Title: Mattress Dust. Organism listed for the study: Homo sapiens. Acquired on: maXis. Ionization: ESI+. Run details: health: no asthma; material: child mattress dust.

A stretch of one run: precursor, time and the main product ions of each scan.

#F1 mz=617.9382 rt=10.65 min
133.086 (rel. 84)
144.076 (rel. 61)
166.090 (rel. 64)
177.112 (rel. 100)
188.102 (rel. 41)
221.139 (rel. 34)
333.187 (rel. 32)
377.215 (rel. 36)
613.344 (rel. 32)
615.450 (rel. 68)

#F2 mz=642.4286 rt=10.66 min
133.085 (rel. 5)
144.079 (rel. 5)
166.092 (rel. 4)
177.112 (rel. 3)
188.099 (rel. 2)
210.117 (rel. 2)
377.216 (rel. 3)
419.235 (rel. 2)
471.324 (rel. 2)
642.426 (rel. 100)

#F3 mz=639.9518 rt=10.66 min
113.131 (rel. 27)
133.087 (rel. 78)
144.078 (rel. 77)
166.090 (rel. 56)
177.111 (rel. 100)
188.103 (rel. 35)
333.188 (rel. 25)
377.227 (rel. 31)

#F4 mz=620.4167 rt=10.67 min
133.087 (rel. 4)
144.075 (rel. 7)
166.090 (rel. 3)
177.112 (rel. 4)
210.110 (rel. 2)
221.137 (rel. 2)
377.214 (rel. 2)
421.242 (rel. 2)
613.335 (rel. 1)
620.412 (rel. 100)

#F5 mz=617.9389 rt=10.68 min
133.086 (rel. 100)
144.076 (rel. 35)
177.112 (rel. 85)
188.104 (rel. 22)
210.115 (rel. 24)
221.138 (rel. 39)
333.190 (rel. 21)
377.215 (rel. 42)
613.344 (rel. 20)
615.445 (rel. 26)

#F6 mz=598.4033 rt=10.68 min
133.085 (rel. 3)
144.076 (rel. 3)
166.089 (rel. 3)
177.111 (rel. 4)
188.102 (rel. 1)
221.138 (rel. 2)
333.192 (rel. 1)
377.215 (rel. 2)
569.311 (rel. 1)
598.398 (rel. 100)

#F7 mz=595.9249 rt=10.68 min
133.086 (rel. 100)
144.076 (rel. 100)
166.089 (rel. 61)
177.112 (rel. 79)
188.102 (rel. 28)
221.138 (rel. 23)
333.192 (rel. 24)
377.216 (rel. 59)
421.240 (rel. 20)
569.319 (rel. 30)

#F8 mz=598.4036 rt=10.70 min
133.085 (rel. 3)
144.075 (rel. 4)
166.089 (rel. 2)
177.112 (rel. 4)
188.103 (rel. 2)
221.134 (rel. 2)
333.186 (rel. 4)
377.214 (rel. 2)
421.243 (rel. 2)
598.398 (rel. 100)

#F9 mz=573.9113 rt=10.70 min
133.085 (rel. 84)
144.076 (rel. 58)
166.088 (rel. 50)
177.111 (rel. 100)
188.102 (rel. 28)
210.114 (rel. 23)
333.188 (rel. 33)
421.243 (rel. 30)
569.312 (rel. 36)
571.417 (rel. 55)

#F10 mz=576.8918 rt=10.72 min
133.086 (rel. 2)
144.076 (rel. 4)
177.111 (rel. 5)
221.139 (rel. 1)
289.163 (rel. 1)
333.186 (rel. 2)
377.210 (rel. 2)
499.360 (rel. 1)
569.310 (rel. 2)
576.887 (rel. 100)

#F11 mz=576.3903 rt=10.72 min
133.085 (rel. 3)
144.076 (rel. 3)
166.089 (rel. 2)
177.111 (rel. 3)
188.102 (rel. 2)
221.138 (rel. 2)
333.189 (rel. 1)
377.214 (rel. 2)
569.312 (rel. 2)
576.385 (rel. 100)

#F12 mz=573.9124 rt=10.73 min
133.086 (rel. 99)
144.075 (rel. 71)
166.088 (rel. 66)
177.112 (rel. 100)
188.103 (rel. 45)
221.137 (rel. 36)
333.187 (rel. 26)
377.212 (rel. 61)
421.240 (rel. 29)
569.313 (rel. 38)

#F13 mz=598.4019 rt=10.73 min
133.085 (rel. 5)
144.074 (rel. 3)
166.085 (rel. 5)
177.110 (rel. 6)
221.137 (rel. 3)
377.214 (rel. 5)
598.398 (rel. 100)

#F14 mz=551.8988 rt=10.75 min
133.086 (rel. 100)
144.076 (rel. 52)
166.089 (rel. 39)
177.113 (rel. 55)
221.139 (rel. 29)
333.187 (rel. 27)
377.212 (rel. 27)
419.226 (rel. 31)
421.235 (rel. 24)
525.292 (rel. 24)

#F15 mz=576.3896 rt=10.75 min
133.085 (rel. 7)
144.076 (rel. 5)
166.088 (rel. 3)
177.113 (rel. 4)
333.186 (rel. 3)
569.309 (rel. 3)
576.383 (rel. 100)

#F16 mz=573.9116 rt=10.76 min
133.085 (rel. 86)
144.077 (rel. 100)
166.089 (rel. 68)
177.112 (rel. 87)
188.102 (rel. 53)
221.134 (rel. 55)
289.154 (rel. 41)

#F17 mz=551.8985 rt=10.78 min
133.087 (rel. 79)
144.078 (rel. 65)
166.090 (rel. 60)
177.112 (rel. 100)
221.134 (rel. 35)
289.161 (rel. 35)
377.217 (rel. 42)
421.242 (rel. 40)
463.265 (rel. 36)
525.285 (rel. 44)

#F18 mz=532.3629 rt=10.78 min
133.085 (rel. 6)
144.076 (rel. 4)
166.090 (rel. 2)
177.112 (rel. 3)
188.102 (rel. 2)
377.212 (rel. 3)
421.239 (rel. 4)
481.262 (rel. 3)
525.287 (rel. 5)
532.359 (rel. 100)

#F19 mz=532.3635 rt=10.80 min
133.086 (rel. 6)
144.076 (rel. 8)
166.086 (rel. 4)
177.113 (rel. 4)
333.191 (rel. 3)
377.214 (rel. 2)
421.241 (rel. 3)
463.249 (rel. 2)
525.289 (rel. 3)
532.359 (rel. 100)

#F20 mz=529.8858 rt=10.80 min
133.086 (rel. 94)
144.076 (rel. 100)
166.088 (rel. 56)
177.112 (rel. 75)
188.100 (rel. 39)
221.140 (rel. 28)
333.184 (rel. 25)
377.219 (rel. 58)
481.264 (rel. 51)
525.286 (rel. 88)

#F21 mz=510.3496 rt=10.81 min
144.075 (rel. 5)
166.090 (rel. 8)
177.112 (rel. 8)
188.105 (rel. 3)
333.189 (rel. 3)
377.214 (rel. 3)
437.247 (rel. 3)
510.346 (rel. 100)

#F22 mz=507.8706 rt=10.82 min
133.086 (rel. 100)
144.076 (rel. 55)
166.087 (rel. 26)
177.113 (rel. 65)
188.102 (rel. 33)
333.180 (rel. 58)
377.213 (rel. 64)
421.237 (rel. 35)
437.237 (rel. 27)
481.263 (rel. 49)

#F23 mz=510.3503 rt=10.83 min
133.084 (rel. 5)
144.076 (rel. 6)
166.090 (rel. 2)
177.112 (rel. 2)
178.114 (rel. 2)
221.135 (rel. 2)
333.189 (rel. 2)
377.216 (rel. 4)
481.260 (rel. 3)
510.346 (rel. 100)

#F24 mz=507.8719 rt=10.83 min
133.086 (rel. 100)
144.077 (rel. 61)
166.089 (rel. 40)
177.112 (rel. 67)
289.163 (rel. 24)
331.175 (rel. 19)
333.188 (rel. 18)
377.214 (rel. 45)
429.276 (rel. 20)
481.257 (rel. 34)

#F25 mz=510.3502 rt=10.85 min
133.082 (rel. 4)
144.078 (rel. 12)
166.090 (rel. 7)
177.112 (rel. 4)
221.138 (rel. 4)
375.198 (rel. 4)
377.214 (rel. 3)
421.238 (rel. 3)
481.262 (rel. 4)
510.346 (rel. 100)

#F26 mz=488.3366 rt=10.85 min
133.085 (rel. 4)
144.075 (rel. 3)
177.113 (rel. 7)
377.224 (rel. 3)
437.235 (rel. 3)
481.255 (rel. 5)
488.333 (rel. 100)

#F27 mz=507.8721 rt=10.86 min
133.084 (rel. 100)
144.072 (rel. 83)
166.089 (rel. 51)
221.134 (rel. 44)
377.225 (rel. 60)
421.246 (rel. 58)
481.262 (rel. 70)
499.365 (rel. 49)

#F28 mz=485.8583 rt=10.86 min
133.086 (rel. 100)
144.075 (rel. 91)
166.090 (rel. 94)
177.112 (rel. 57)
377.214 (rel. 43)
481.260 (rel. 87)

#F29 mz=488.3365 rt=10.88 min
133.085 (rel. 4)
437.240 (rel. 5)
482.274 (rel. 6)
488.333 (rel. 100)

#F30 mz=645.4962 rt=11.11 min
645.491 (rel. 100)

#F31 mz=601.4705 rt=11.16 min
601.340 (rel. 1)
601.467 (rel. 100)

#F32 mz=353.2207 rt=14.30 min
107.059 (rel. 5)
124.086 (rel. 22)
148.086 (rel. 61)
172.084 (rel. 4)
230.139 (rel. 100)
231.142 (rel. 15)
254.138 (rel. 4)
270.055 (rel. 4)
271.169 (rel. 5)
